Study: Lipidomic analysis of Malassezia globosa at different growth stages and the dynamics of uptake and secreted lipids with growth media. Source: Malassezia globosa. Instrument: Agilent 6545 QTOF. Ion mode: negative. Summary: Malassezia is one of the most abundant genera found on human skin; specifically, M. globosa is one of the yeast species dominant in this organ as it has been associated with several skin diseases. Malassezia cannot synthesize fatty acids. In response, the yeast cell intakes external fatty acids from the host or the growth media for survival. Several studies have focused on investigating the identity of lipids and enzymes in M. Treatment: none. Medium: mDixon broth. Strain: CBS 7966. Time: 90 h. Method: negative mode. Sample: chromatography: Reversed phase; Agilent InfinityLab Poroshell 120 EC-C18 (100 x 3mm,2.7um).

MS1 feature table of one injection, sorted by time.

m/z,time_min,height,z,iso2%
255.234,29.48,8.7e2,-,-
146.962,29.50,1.2e3,-,-
154.015,29.50,1.1e3,-,-
138.860,29.52,1.2e3,-,-
165.906,29.52,8.5e2,-,-
157.015,29.53,9.1e2,-,-
219.030,29.53,8.6e2,-,-
311.170,29.56,1.4e3,-,-
223.020,29.57,1.2e3,-,-
132.880,29.57,9.4e2,-,-
107.013,29.61,1.0e3,-,-
223.022,29.63,8.9e2,-,-
158.012,29.68,1.6e3,-,-
161.004,29.70,1.6e3,-,-
223.020,29.70,1.3e3,-,-
107.013,29.70,9.3e2,-,-
180.013,29.70,9.2e2,-,-
151.021,29.72,1.1e3,-,-
174.956,29.73,1.7e3,-,-
104.997,29.74,1.8e3,-,-
264.967,29.78,9.6e2,-,-
134.877,29.78,9.4e2,-,-
132.879,29.78,9.6e2,-,-
221.025,29.79,1.5e3,-,-
179.013,29.81,1.8e3,-,-
223.020,29.81,1.1e3,-,-
150.023,29.82,1.3e3,-,-
106.041,29.82,9.7e2,-,-
182.988,29.85,1.7e3,-,-
175.024,29.85,1.1e3,-,-
165.906,29.85,9.0e2,-,-
205.013,29.88,1.6e3,-,-
104.997,29.88,1.4e3,-,-
107.013,29.91,1.1e3,-,-
221.025,29.96,1.2e3,-,-
119.025,29.96,1.1e3,-,-
174.956,29.96,1.4e3,-,-
114.936,29.97,1.2e3,-,-
109.009,29.98,9.1e2,-,-
116.026,29.99,1.3e3,-,-
339.328,30.01,8.5e2,-,-
177.017,30.03,1.6e3,-,-
221.024,30.03,1.1e3,-,-
207.010,30.05,9.9e2,-,-
134.877,30.06,1.1e3,-,-
152.019,30.07,1.0e3,-,-
223.798,30.07,1.8e3,-,-
109.041,30.12,1.6e3,-,-
155.874,30.14,1.4e3,-,-
107.013,30.14,9.6e2,-,-
149.005,30.16,9.0e2,-,-
151.021,30.17,9.7e2,-,-
221.800,30.19,1.4e3,-,-
223.021,30.19,1.1e3,-,-
134.877,30.20,9.8e2,-,-
107.026,30.21,1.4e3,-,-
154.015,30.21,8.6e2,-,-
249.021,30.22,9.4e2,-,-
129.021,30.23,9.2e2,-,-
138.860,30.28,9.3e2,-,-
206.013,30.28,1.1e3,-,-
109.041,30.29,1.6e3,-,-
151.021,30.32,1.1e3,-,-
127.897,30.32,8.4e2,-,-
119.025,30.36,1.2e3,-,-
132.020,30.37,1.2e3,-,-
222.023,30.38,1.2e3,-,-
157.016,30.39,9.5e2,-,-
339.201,30.47,1.2e3,-,-
182.988,30.48,1.2e3,-,-
181.010,30.50,8.9e2,-,-
134.877,30.51,8.7e2,-,-
166.908,30.52,1.2e3,-,-
175.023,30.54,1.1e3,-,-
264.966,30.57,9.8e2,-,-
105.017,30.58,1.2e3,-,-
203.017,30.58,1.1e3,-,-
176.020,30.60,1.3e3,-,-
141.020,30.64,9.9e2,-,-
181.011,30.65,9.4e2,-,-
106.041,30.68,1.2e3,-,-
134.877,30.70,9.6e2,-,-
174.828,30.70,1.0e3,-,-
104.997,30.72,1.2e3,-,-
132.021,30.74,8.6e2,-,-
969.005,30.75,1.0e3,-,-
202.018,30.75,9.6e2,-,-
148.008,30.77,9.1e2,-,-
104.997,30.81,1.1e3,-,-
173.829,30.84,8.9e2,-,-
223.020,30.90,1.0e3,-,-
248.023,30.93,8.5e2,-,-
132.879,30.94,9.3e2,-,-
